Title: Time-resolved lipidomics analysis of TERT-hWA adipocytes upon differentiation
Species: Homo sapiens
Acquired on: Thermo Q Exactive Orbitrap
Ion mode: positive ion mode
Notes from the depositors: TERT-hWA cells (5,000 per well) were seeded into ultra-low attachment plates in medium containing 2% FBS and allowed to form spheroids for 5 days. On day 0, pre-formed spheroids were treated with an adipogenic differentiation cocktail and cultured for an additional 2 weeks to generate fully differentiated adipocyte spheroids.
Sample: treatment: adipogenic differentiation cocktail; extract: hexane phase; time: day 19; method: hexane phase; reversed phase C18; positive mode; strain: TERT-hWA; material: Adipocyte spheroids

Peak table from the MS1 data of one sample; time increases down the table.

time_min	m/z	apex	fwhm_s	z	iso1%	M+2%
16.07	857.6633	1.3e5	19	1	60	-
16.07	470.8126	5.7e4	435	-	-	-
16.11	791.6960	1.4e5	24	-	-	-
16.11	883.6784	1.4e5	32	1	57	-
16.11	548.8289	1.0e5	762	-	-	-
16.11	888.7136	3.8e4	19	-	-	-
16.16	514.8762	5.1e4	16	-	-	-
16.16	470.2464	4.6e4	29	-	-	-
16.16	283.1902	3.8e4	32	-	-	-
16.20	793.6330	1.7e5	27	1	60	-
16.20	344.8660	1.1e5	835	-	-	-
16.20	809.6075	5.2e4	21	-	-	-
16.25	788.6769	2.4e5	27	1	61	-
16.25	1105.8635	8.1e4	21	1	78	-
16.25	529.4625	6.9e4	13	-	-	-
16.25	289.1414	4.3e4	13	-	-	-
16.29	794.7237	1.5e5	21	1	58	-
16.29	780.7080	1.0e5	16	1	49	-
16.29	437.3628	8.7e4	16	-	-	-
16.29	666.6882	4.4e4	27	-	-	-
16.34	359.2407	1.5e5	362	-	-	-
16.34	315.1781	9.6e4	416	-	-	-
16.34	642.6041	9.4e4	13	-	-	-
16.34	427.8470	5.9e4	790	-	-	-
16.34	860.6821	5.6e4	11	-	-	-
16.34	792.7034	5.4e4	27	-	-	-
16.34	429.3194	4.8e4	45	-	-	-
16.34	422.2903	4.8e4	19	-	-	-
16.34	385.2923	4.1e4	24	-	-	-
16.34	356.3890	4.0e4	48	-	-	-
16.38	647.5593	1.4e5	19	1	40	-
16.38	441.7884	7.9e4	432	-	-	-
16.38	288.1808	4.4e4	67	-	-	-
16.42	814.6933	8.3e4	45	-	-	-
16.47	411.3472	6.8e4	19	-	-	-
16.47	817.6861	5.7e4	11	-	-	-
16.47	886.7698	4.3e4	24	-	-	-
16.51	751.6653	5.8e4	48	-	-	-
16.51	285.2984	4.5e4	88	-	-	-
16.56	251.1636	5.4e4	443	-	-	-
16.56	267.1207	4.7e4	43	-	-	-
16.56	304.3003	4.1e4	24	-	-	-
16.60	271.0332	5.7e4	35	-	-	-
16.60	391.1077	5.4e4	96	-	-	-
16.60	776.6773	5.0e4	19	-	-	-
16.65	284.9936	5.8e4	311	-	-	-
16.65	332.9159	4.8e4	43	-	-	-
16.65	252.2173	4.1e4	40	-	-	-
16.69	745.5754	2.0e5	16	1	57	-
16.69	752.6777	1.4e5	19	-	-	-
16.69	384.2080	7.3e4	440	-	-	-
16.69	283.1515	4.5e4	19	-	-	-
16.74	920.3130	1.7e5	13	1	78	76
16.74	606.7877	5.3e4	120	-	-	-
16.74	337.2352	4.4e4	40	-	-	-
16.74	359.8591	4.0e4	43	-	-	-
16.78	737.5745	2.0e5	13	1	49	-
16.78	732.6177	1.7e5	13	1	40	-
16.78	271.1155	6.0e4	239	-	-	-
16.78	285.1313	4.5e4	21	-	-	-
16.78	300.2170	4.4e4	29	-	-	-
16.82	698.6305	1.1e5	27	1	47	-
16.82	505.8636	1.1e5	507	-	-	-
16.82	913.7268	1.1e5	37	1	55	-
16.82	755.6174	9.0e4	35	1	47	-
16.82	425.2152	8.1e4	505	-	-	-
16.82	350.9874	7.8e4	233	-	-	-
16.82	703.5858	7.2e4	21	-	-	-
16.82	394.3017	5.8e4	180	-	-	-
16.82	777.8138	4.8e4	150	-	-	-
16.82	276.1194	4.3e4	67	-	-	-
16.82	400.2336	3.8e4	19	-	-	-
16.87	261.1102	8.8e4	505	-	-	-
16.91	819.6492	7.1e4	40	-	-	-
16.91	721.5789	6.7e4	11	-	-	-
16.91	311.1471	4.1e4	29	-	-	-
16.96	750.6619	1.1e5	53	-	-	-
16.96	849.7545	5.9e4	11	-	-	-
17.00	844.7079	1.5e5	21	-	-	-
17.00	253.1424	4.7e4	64	-	-	-
17.00	915.7410	4.5e4	11	-	-	-
17.05	863.6349	1.4e5	13	-	-	-
17.05	828.8105	1.0e5	510	-	-	-
17.05	860.7716	9.8e4	11	-	-	-
17.05	267.1578	6.1e4	445	-	-	-
17.05	514.8761	5.4e4	102	-	-	-
17.05	563.3702	4.8e4	32	-	-	-
17.05	362.7593	4.1e4	29	-	-	-
17.09	804.7077	2.2e5	11	1	51	-
17.09	874.7869	2.1e5	11	1	50	-
17.09	832.7409	9.2e4	11	-	-	-
17.09	750.7942	9.2e4	601	-	-	-
17.09	861.6941	8.0e4	11	-	-	-
17.09	264.9286	7.6e4	633	-	-	-
17.09	519.4414	7.5e4	11	-	-	-
17.09	393.2883	6.5e4	35	-	-	-
17.09	795.7226	6.5e4	24	-	-	-
17.09	470.2463	5.1e4	40	-	-	-
17.09	460.3062	4.8e4	24	-	-	-
17.09	257.0998	4.5e4	19	-	-	-
17.09	271.2270	4.3e4	64	-	-	-
17.13	866.7236	2.5e5	16	1	54	54
17.13	886.6981	8.0e4	40	-	-	-
17.13	918.8121	7.0e4	67	-	-	-
17.13	869.7951	6.7e4	24	-	-	-
17.13	332.3315	5.7e4	80	-	-	-
17.13	272.2587	5.6e4	158	-	-	-
17.13	288.1807	4.5e4	61	-	-	-
17.18	872.6840	8.2e4	11	-	-	-
17.18	873.6826	8.1e4	27	-	-	-
17.18	408.9178	5.6e4	559	-	-	-
17.22	806.7224	8.4e4	45	-	-	-
17.22	431.9178	8.1e4	534	-	-	-
17.22	1159.9097	6.5e4	21	1	82	-
17.22	310.9131	6.2e4	365	-	-	-
17.22	304.3001	5.0e4	32	-	-	-
17.27	848.7697	1.5e5	27	1	58	-
17.27	822.7537	1.0e5	16	-	-	-
17.27	834.7545	8.4e4	27	-	-	-
17.27	764.7495	8.0e4	21	-	-	-
17.27	780.7073	6.5e4	16	-	-	-
17.27	301.1620	6.2e4	360	-	-	-
17.27	352.2483	5.7e4	96	-	-	-
17.27	429.3193	4.8e4	13	-	-	-
17.27	289.1412	4.7e4	11	-	-	-
17.27	384.3472	4.2e4	19	-	-	-
17.31	845.6638	1.7e5	16	1	57	-
17.31	257.1361	1.0e5	430	-	-	-
17.31	861.6379	7.0e4	11	-	-	-
17.31	920.8275	6.5e4	59	-	-	-
17.31	332.9993	5.0e4	43	-	-	-
17.31	308.2072	4.5e4	48	-	-	-
17.31	375.2144	4.2e4	13	-	-	-
17.31	422.2902	3.8e4	32	-	-	-
17.36	322.2226	5.0e4	37	-	-	-
17.36	604.7907	4.7e4	48	-	-	-
17.36	896.7978	4.6e4	32	-	-	-
17.40	837.6386	2.1e5	40	1	55	24
17.40	263.0818	4.6e4	48	-	-	-
17.45	885.6726	1.7e5	11	1	62	-
17.45	709.8257	6.9e4	499	-	-	-
17.45	563.8223	4.7e4	35	-	-	-
17.49	733.5755	2.5e5	16	1	40	-
17.49	913.6699	1.5e5	11	1	67	-
17.49	402.8249	6.2e4	239	-	-	-
17.49	276.8787	6.1e4	829	-	-	-
17.53	994.3314	8.3e4	11	-	-	-
17.53	338.2690	5.2e4	112	-	-	-
17.53	567.5742	4.3e4	13	-	-	-
17.53	455.3140	4.3e4	27	-	-	-
17.58	469.3297	8.6e4	437	-	-	-
17.58	293.1734	5.1e4	107	-	-	-
17.62	804.7087	2.5e5	19	1	52	-
17.62	809.6641	2.2e5	24	1	55	-
17.62	684.8038	7.4e4	712	-	-	-
17.62	825.6381	6.8e4	11	-	-	-
17.62	719.8548	5.8e4	397	-	-	-
17.62	335.1749	5.5e4	166	-	-	-
17.67	393.2990	2.2e5	244	-	-	-
17.67	441.2982	2.0e5	247	-	-	-
17.67	887.6527	1.6e5	16	1	54	-
17.67	412.8536	1.6e5	784	-	-	-
17.67	536.8033	5.8e4	239	-	-	-
17.67	391.1077	5.7e4	35	-	-	-
17.67	454.2934	4.3e4	24	-	-	-
17.71	567.3219	8.2e4	381	-	-	-
17.71	271.0331	6.3e4	32	-	-	-
17.71	269.1363	6.3e4	432	-	-	-
17.71	571.4367	5.4e4	32	-	-	-
17.71	701.4093	5.4e4	37	-	-	-
17.71	293.2097	4.2e4	45	-	-	-
17.76	490.8699	1.4e5	636	-	-	-
17.76	799.6226	9.0e4	16	-	-	-
17.76	468.8156	6.8e4	233	-	-	-
17.76	376.0604	5.1e4	51	-	-	-
17.76	283.2264	5.0e4	35	-	-	-
17.76	385.2355	4.4e4	21	-	-	-
17.76	272.9416	4.3e4	21	-	-	-
17.76	276.2173	4.1e4	29	-	-	-
17.80	299.1104	2.1e5	510	-	-	-
17.80	773.6063	9.2e4	11	-	-	-
17.80	442.3030	6.4e4	43	-	-	-
17.80	495.8345	5.5e4	169	-	-	-
17.85	379.9169	2.0e5	435	-	-	-
17.85	573.8507	9.8e4	540	-	-	-
17.85	641.8386	8.0e4	440	-	-	-
17.85	311.2562	6.3e4	249	-	-	-
17.85	349.0604	6.2e4	158	-	-	-
17.85	394.3015	5.6e4	40	-	-	-
17.85	283.1518	5.3e4	21	-	-	-
17.85	267.1206	4.6e4	62	-	-	-
17.85	385.1543	4.5e4	13	-	-	-
17.89	915.6844	1.7e5	13	-	-	-
17.89	348.9905	8.7e4	177	-	-	-
17.89	301.9006	7.1e4	443	-	-	-
17.89	922.8422	6.3e4	19	-	-	-
17.89	313.1621	5.6e4	247	-	-	-
17.89	311.1469	5.1e4	51	-	-	-
17.89	439.8725	4.8e4	40	-	-	-
17.94	752.7912	6.8e4	239	-	-	-
17.94	299.1469	6.1e4	432	-	-	-
17.94	939.7637	5.6e4	19	-	-	-
17.94	478.1788	5.5e4	88	-	-	-
17.94	672.7782	4.5e4	35	-	-	-
17.98	863.6547	1.7e5	48	1	58	-
17.98	760.8229	1.5e5	564	-	-	-
18.03	866.7795	2.1e5	32	1	53	-
18.03	726.6599	1.1e5	14	-	-	-
18.03	271.1525	7.5e4	419	-	-	-
18.03	450.3583	6.1e4	244	-	-	-
18.03	460.3064	4.8e4	30	-	-	-
18.07	868.7930	1.9e5	16	1	60	-
18.07	934.8088	1.9e5	16	1	61	-
18.07	959.6506	1.7e5	11	1	60	-
18.07	922.7688	1.0e5	11	1	61	-
18.07	859.7528	9.5e4	24	-	-	-
18.07	838.8385	8.7e4	454	-	-	-
18.07	399.3085	8.4e4	279	-	-	-
18.07	824.7615	7.9e4	27	-	-	-
18.07	886.7683	6.5e4	27	-	-	-
18.07	470.2462	5.8e4	86	-	-	-
18.07	465.3777	5.5e4	104	-	-	-
18.12	881.6346	2.0e5	14	1	81	61
18.12	908.6526	1.1e5	11	-	-	-
18.12	888.7636	8.8e4	16	-	-	-
18.12	443.3348	7.9e4	292	-	-	-
18.12	830.7226	6.9e4	38	-	-	-
18.12	274.2015	5.5e4	255	-	-	-
18.12	615.4879	5.4e4	118	-	-	-
18.12	322.2225	4.7e4	16	-	-	-
18.12	557.4461	4.7e4	72	-	-	-
18.16	920.8259	9.6e4	32	-	-	-
18.16	313.2355	7.4e4	338	-	-	-
18.16	400.2976	5.9e4	51	-	-	-
18.16	257.0997	5.4e4	22	-	-	-
18.16	448.3509	5.3e4	48	-	-	-
18.16	666.6861	5.0e4	27	-	-	-
18.16	400.2331	4.8e4	19	-	-	-
18.16	389.3454	4.5e4	13	-	-	-
18.21	797.7371	1.3e5	22	-	-	-
18.21	462.1471	7.6e4	166	-	-	-
18.21	479.3932	7.3e4	86	-	-	-
18.21	644.4951	6.8e4	537	-	-	-
18.21	368.2920	5.4e4	16	-	-	-
18.21	384.3471	4.9e4	32	-	-	-
18.21	379.2519	4.7e4	27	-	-	-
18.21	276.1189	4.5e4	24	-	-	-
18.25	908.7895	1.9e5	19	1	75	-
18.25	797.5848	1.6e5	16	1	49	-
18.25	923.6099	1.1e5	16	-	-	-
18.25	304.3001	6.1e4	51	-	-	-
18.30	549.4873	2.4e5	13	1	54	-
18.30	1001.6256	2.1e5	16	1	66	-
18.30	933.6356	1.9e5	19	1	83	-
18.30	775.6829	1.5e5	13	-	-	-
18.30	991.5985	1.4e5	13	-	-	-
18.30	862.7482	9.7e4	24	-	-	-
18.30	931.7588	9.3e4	19	1	63	-
18.30	1069.6099	9.1e4	13	-	-	-
18.30	820.8160	7.7e4	13	-	-	-
18.30	377.3266	7.6e4	182	-	-	-
18.30	460.3062	7.3e4	40	-	-	-
18.30	252.9974	6.9e4	384	-	-	-
18.30	921.8303	6.8e4	16	-	-	-
18.30	751.5607	6.3e4	19	-	-	-
18.30	299.2583	6.3e4	233	-	-	-
18.30	266.1962	5.7e4	24	-	-	-
18.30	319.2843	4.8e4	38	-	-	-
18.34	836.7687	2.4e5	16	1	61	-
18.34	1187.9405	1.2e5	22	1	68	-
18.34	493.4252	1.2e5	13	-	-	-
18.34	351.2433	1.0e5	94	-	-	-
18.34	809.7387	9.7e4	40	-	-	-
18.34	289.1412	7.0e4	57	-	-	-
18.34	719.8540	5.5e4	54	-	-	-
18.39	890.6703	9.8e4	16	-	-	-
18.39	335.2213	6.4e4	443	-	-	-
18.39	326.3417	4.5e4	22	-	-	-
18.39	766.5794	4.2e4	19	-	-	-
18.43	702.8642	1.9e5	515	-	-	-
18.43	694.8330	7.3e4	523	-	-	-
18.43	478.1788	6.3e4	46	-	-	-
18.43	295.2119	5.2e4	83	-	-	-
18.43	381.3406	4.9e4	32	-	-	-
18.48	761.6066	1.7e5	16	1	50	-
18.48	626.8452	9.6e4	556	-	-	-
18.52	925.7265	1.7e5	14	1	68	-
18.52	464.3741	1.6e5	518	-	-	-
18.52	351.5781	6.1e4	40	-	-	-
18.52	795.6500	6.1e4	32	-	-	-
18.57	311.9293	1.5e5	454	-	-	-
18.57	515.8924	1.4e5	51	-	-	-
18.57	446.8881	6.6e4	51	-	-	-
18.57	964.7854	5.3e4	24	-	-	-
18.57	338.2690	5.2e4	32	-	-	-
18.57	810.7486	4.6e4	19	-	-	-
18.61	853.6693	1.6e5	19	1	55	-
18.61	641.8380	7.3e4	54	-	-	-
18.61	769.6338	6.7e4	32	-	-	-
18.61	402.8249	5.8e4	46	-	-	-
18.61	480.1585	4.4e4	21	-	-	-
18.66	342.8690	1.8e5	886	-	-	-
18.66	314.1962	1.0e5	440	-	-	-
18.66	422.3268	8.4e4	438	-	-	-
18.66	301.9006	7.9e4	48	-	-	-
18.66	709.5164	7.8e4	40	-	-	-
18.66	366.2641	6.3e4	214	-	-	-
18.66	301.1622	5.9e4	51	-	-	-
18.66	762.8211	5.2e4	46	-	-	-
18.66	429.2616	4.8e4	13	-	-	-
18.66	300.8958	4.7e4	21	-	-	-
18.70	437.8757	1.3e5	54	-	-	-
18.70	274.8816	9.2e4	886	-	-	-
18.70	616.8164	8.7e4	666	-	-	-
18.70	271.1155	5.9e4	40	-	-	-
18.70	276.8786	5.9e4	43	-	-	-
18.70	470.8127	5.9e4	32	-	-	-
18.70	270.9780	5.6e4	233	-	-	-
18.70	260.1940	5.4e4	217	-	-	-
18.70	362.7593	4.7e4	24	-	-	-
18.70	317.3053	4.6e4	38	-	-	-
18.70	285.2984	4.6e4	16	-	-	-
18.75	369.8879	1.2e5	57	-	-	-
18.75	305.2525	6.7e4	309	-	-	-
18.75	272.2224	5.1e4	27	-	-	-
18.75	495.8345	4.9e4	32	-	-	-
18.75	448.3510	4.8e4	21	-	-	-
18.75	563.8227	4.7e4	24	-	-	-
18.75	257.0999	4.5e4	19	-	-	-
18.75	385.2925	4.2e4	30	-	-	-
18.79	410.8566	2.2e5	54	-	-	-
18.79	480.8413	1.2e5	311	-	-	-
18.79	267.1207	4.5e4	24	-	-	-
18.79	701.2566	4.3e4	21	-	-	-
18.84	546.8319	1.6e5	48	-	-	-
18.84	309.2039	1.4e5	51	-	-	-
18.84	682.8066	1.2e5	717	-	-	-
18.84	348.9905	8.3e4	38	-	-	-
18.84	414.1834	8.2e4	51	-	-	-
18.84	481.2849	7.8e4	35	-	-	-
18.84	686.4403	7.1e4	35	-	-	-
18.84	427.8472	6.4e4	32	-	-	-
18.84	267.1579	6.2e4	40	-	-	-
18.84	253.1423	4.3e4	16	-	-	-
18.88	255.0590	2.2e5	35	-	-	-
18.88	393.2978	1.9e5	38	1	26	-
18.88	553.4602	1.9e5	35	1	42	-
18.88	478.8444	1.9e5	59	-	-	-
18.88	441.2982	1.8e5	38	1	28	-
18.88	1072.7406	1.5e5	13	1	72	-
18.88	559.5184	1.5e5	43	1	40	-
18.88	317.1152	1.4e5	40	-	-	-
18.88	801.6389	1.0e5	13	-	-	-
18.88	567.3218	8.8e4	48	-	-	-
18.88	363.9301	7.6e4	440	-	-	-
18.88	269.1363	6.6e4	54	-	-	-
18.88	349.0604	6.5e4	27	-	-	-
18.88	284.9936	6.2e4	32	-	-	-
18.88	251.1638	5.2e4	48	-	-	-
18.88	391.1078	5.2e4	13	-	-	-
18.88	455.3141	5.2e4	13	-	-	-
18.88	271.0332	5.0e4	13	-	-	-
18.88	285.1312	4.7e4	21	-	-	-
18.88	311.1472	4.6e4	16	-	-	-
18.93	927.7420	2.3e5	16	1	72	-
18.93	447.9046	1.8e5	588	-	-	-
18.93	351.0997	1.5e5	35	-	-	-
18.93	863.7117	1.0e5	19	-	-	-
18.93	651.8673	7.7e4	395	-	-	-
18.93	350.9875	7.6e4	32	-	-	-
18.93	469.3298	7.5e4	35	-	-	-
18.93	256.8508	7.4e4	290	-	-	-
18.93	299.1468	6.9e4	65	-	-	-
18.93	400.8279	6.5e4	38	-	-	-
18.93	536.8034	5.7e4	32	-	-	-
18.93	293.1738	5.6e4	43	-	-	-
18.93	777.8130	5.5e4	51	-	-	-
18.93	337.2353	5.4e4	24	-	-	-
18.93	538.8006	4.6e4	32	-	-	-
18.97	284.9104	2.4e5	830	-	-	-
18.97	422.8822	1.9e5	781	-	-	-
18.97	558.8576	1.1e5	314	-	-	-
18.97	340.9295	7.1e4	467	-	-	-
18.97	468.8156	6.3e4	32	-	-	-
18.97	261.2427	6.2e4	397	-	-	-
18.97	450.3584	6.0e4	40	-	-	-
19.01	380.2799	8.0e4	209	-	-	-
19.01	286.9074	7.6e4	515	-	-	-
19.01	313.1620	6.8e4	43	-	-	-
19.01	251.1276	6.0e4	54	-	-	-
19.01	514.8765	5.7e4	27	-	-	-
19.01	429.3192	5.4e4	89	-	-	-
19.01	272.9414	5.0e4	35	-	-	-
19.01	330.3005	4.8e4	27	-	-	-
19.06	770.8517	1.4e5	529	-	-	-
19.06	884.7708	1.1e5	16	-	-	-
19.06	754.6934	9.9e4	19	-	-	-
19.06	289.1414	6.0e4	24	-	-	-
19.06	886.7694	5.4e4	46	-	-	-
19.10	962.8391	1.9e5	13	1	53	-
